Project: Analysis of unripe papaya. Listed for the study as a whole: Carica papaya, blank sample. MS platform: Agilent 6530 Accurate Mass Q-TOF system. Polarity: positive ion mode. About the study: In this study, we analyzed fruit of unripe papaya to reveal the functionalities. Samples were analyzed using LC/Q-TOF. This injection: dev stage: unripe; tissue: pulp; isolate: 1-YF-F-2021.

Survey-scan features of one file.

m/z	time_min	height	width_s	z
168.045	26.37	2.1e3	1	-
228.191	26.39	1.6e3	3	-
111.009	26.40	1.8e3	15	-
404.202	26.40	2.2e3	3	-
359.042	26.41	1.7e3	14	-
127.023	26.41	3.6e3	18	-
84.959	26.42	2.6e3	26	-
228.268	26.42	1.6e3	2	-
371.323	26.43	2.2e3	5	-
261.107	26.46	3.0e3	11	-
163.130	26.46	4.4e3	18	-
142.999	26.46	1.9e3	7	-
223.988	26.50	1.8e3	7	-
426.138	26.54	1.6e3	5	-
404.209	26.54	1.6e3	3	-
125.986	26.55	2.7e3	6	-
409.156	26.56	4.5e3	5	1
388.184	26.56	4.4e3	4	-
168.049	26.56	2.3e3	18	-
112.006	26.56	1.6e3	12	-
404.197	26.57	1.7e3	2	-
127.016	26.57	3.6e3	2	-
425.132	26.58	5.6e3	5	-
418.217	26.58	3.0e3	4	-
125.982	26.59	2.8e3	3	-
151.031	26.60	3.7e3	3	-
261.105	26.60	2.5e3	2	-
330.261	26.60	2.0e3	3	-
375.057	26.60	1.6e3	3	-
141.954	26.61	3.7e3	3	-
127.020	26.61	3.5e3	3	-
168.050	26.62	2.2e3	4	-
261.110	26.63	3.2e3	8	1
163.131	26.64	4.5e3	19	-
84.961	26.64	2.1e3	6	-
230.248	26.65	1.8e3	13	-
223.988	26.65	1.7e3	6	-
125.987	26.66	3.1e3	21	-
141.958	26.66	3.9e3	5	1
112.007	26.69	1.6e3	9	-
143.000	26.70	1.6e3	5	-
168.052	26.70	2.2e3	1	-
111.009	26.70	1.9e3	11	-
125.988	26.72	2.6e3	2	-
223.991	26.72	1.8e3	2	-
84.959	26.73	2.4e3	11	-
373.060	26.75	1.9e3	24	-
151.033	26.77	3.9e3	3	-
168.050	26.80	2.7e3	13	-
151.035	26.81	4.3e3	20	-
141.959	26.82	4.1e3	14	-
143.001	26.82	1.8e3	13	-
261.109	26.83	3.0e3	10	-
111.010	26.86	1.7e3	7	-
127.024	26.88	3.6e3	20	-
84.961	26.92	2.3e3	2	-
223.987	26.92	2.0e3	4	-
168.047	26.93	2.1e3	4	-
223.094	26.94	5.3e3	2	1
84.957	26.94	2.5e3	4	-
163.129	26.95	3.4e3	2	-
425.134	26.95	1.7e3	3	-
261.106	26.96	2.8e3	3	1
125.983	26.96	2.9e3	2	-
922.010	26.96	2.5e3	8	1
303.305	26.97	3.4e3	3	-
620.361	26.97	1.6e3	4	1
141.958	26.98	3.2e3	2	-
418.221	27.00	2.3e3	3	-
404.207	27.01	2.1e3	4	-
388.182	27.01	2.2e3	5	-
112.006	27.02	1.6e3	10	-
151.035	27.03	4.2e3	3	-
425.132	27.03	1.8e3	2	-
111.012	27.03	1.6e3	1	-
84.959	27.05	2.1e3	5	-
141.956	27.06	3.7e3	3	-
125.985	27.06	3.1e3	6	-
261.109	27.06	2.7e3	6	-
418.274	27.06	1.6e3	8	-
168.048	27.07	2.1e3	5	-
151.031	27.07	4.7e3	2	-
127.021	27.07	3.2e3	2	-
111.008	27.08	1.7e3	13	-
258.279	27.11	4.0e3	4	1
640.345	27.11	3.0e3	11	1
249.185	27.13	1.8e3	8	-
127.023	27.16	3.8e3	48	-
223.988	27.17	1.6e3	17	-
111.010	27.19	2.0e3	10	-
252.997	27.19	1.9e3	6	-
331.002	27.19	4.6e3	7	-
112.008	27.20	1.8e3	4	-
143.001	27.23	1.7e3	16	-
251.001	27.24	1.7e3	4	-
163.131	27.25	4.3e3	10	-
555.293	27.25	2.0e3	5	-
359.049	27.25	1.9e3	2	-
163.134	27.27	4.1e3	2	-
373.062	27.27	1.9e3	19	-
261.110	27.32	2.9e3	15	1
373.059	27.33	1.7e3	13	-
168.050	27.34	2.4e3	17	-
375.057	27.34	1.7e3	12	-
84.960	27.39	2.5e3	71	-
359.045	27.43	2.1e3	23	-
151.035	27.44	4.5e3	92	-
223.985	27.47	1.6e3	3	-
261.108	27.52	2.8e3	14	-
373.063	27.52	1.7e3	3	-
112.007	27.53	1.6e3	33	-
141.958	27.54	3.8e3	35	-
168.049	27.55	2.4e3	11	-
288.248	27.57	1.8e3	2	-
143.000	27.58	1.8e3	16	-
373.060	27.61	1.8e3	8	1
236.221	27.61	3.7e3	6	-
163.131	27.64	4.5e3	35	-
359.046	27.64	2.0e3	12	-
261.109	27.65	2.8e3	9	-
223.988	27.66	1.6e3	15	-
168.050	27.67	2.4e3	6	-
446.250	27.72	4.9e3	2	-
453.162	27.74	2.3e3	5	1
446.250	27.74	4.8e3	2	-
141.958	27.74	3.7e3	34	-
473.260	27.75	3.2e3	5	-
143.000	27.76	1.8e3	26	-
359.044	27.77	1.7e3	4	-
373.060	27.77	1.8e3	11	1
168.048	27.79	1.8e3	3	-
616.338	27.80	1.9e3	3	-
168.051	27.82	2.2e3	8	-
261.107	27.83	2.8e3	2	-
616.348	27.85	2.4e3	5	-
171.148	27.85	1.6e3	23	-
125.989	27.86	2.3e3	4	-
111.011	27.86	1.8e3	9	-
112.006	27.86	1.7e3	11	-
239.129	27.87	5.7e3	7	-
163.132	27.87	3.9e3	8	-
127.023	27.87	3.3e3	118	-
922.010	27.88	3.2e3	2	-
373.063	27.91	1.7e3	7	-
69.070	27.95	2.5e3	5	-
478.289	27.95	1.7e3	4	-
199.167	27.95	3.4e3	6	-
285.154	27.98	3.7e3	6	-
239.130	28.00	4.9e3	2	-
340.092	28.00	1.6e3	7	-
168.048	28.03	2.2e3	21	-
194.116	28.04	2.3e3	6	-
588.308	28.06	1.8e3	5	-
228.194	28.07	1.6e3	28	-
373.060	28.10	1.9e3	11	-
239.127	28.10	5.7e3	14	-
125.986	28.10	2.2e3	11	-
171.147	28.11	1.6e3	29	-
373.059	28.17	1.8e3	2	-
223.988	28.18	1.7e3	14	-
112.007	28.21	1.8e3	8	-
239.126	28.22	5.8e3	17	-
125.987	28.23	2.5e3	20	-
359.045	28.23	1.9e3	3	-
168.051	28.28	2.1e3	2	-
163.131	28.29	4.4e3	25	-
258.277	28.41	2.8e3	2	-
416.211	28.41	1.8e3	5	-
375.057	28.41	1.6e3	8	-
258.277	28.43	2.6e3	3	-
111.010	28.43	1.6e3	9	-
446.255	28.44	2.5e3	2	1
496.338	28.47	4.2e3	6	-
168.049	28.50	2.7e3	10	-
359.049	28.54	1.6e3	2	-
228.196	28.55	1.7e3	12	-
227.192	28.56	1.6e3	2	-
125.988	28.58	2.2e3	11	-
285.155	28.58	4.8e3	3	1
217.180	28.59	3.4e3	4	1
922.010	28.60	3.2e3	4	1
69.071	28.60	4.1e3	6	-
359.045	28.60	2.3e3	5	1
129.128	28.60	2.1e3	6	-
285.154	28.63	3.1e3	1	-
168.050	28.63	2.0e3	11	-
125.986	28.64	2.3e3	2	-
125.988	28.66	2.3e3	44	-
171.149	28.66	1.6e3	15	-
151.035	28.68	3.7e3	7	-
141.958	28.68	3.5e3	45	-
261.109	28.72	3.1e3	64	-
163.038	28.72	1.8e3	6	-
237.114	28.73	1.7e3	3	-
454.292	28.74	2.0e3	6	-
373.064	28.75	1.8e3	2	-
199.169	28.75	3.6e3	10	-
127.071	28.76	5.8e3	2	-
151.034	28.76	3.5e3	2	-
239.128	28.82	5.8e3	30	-
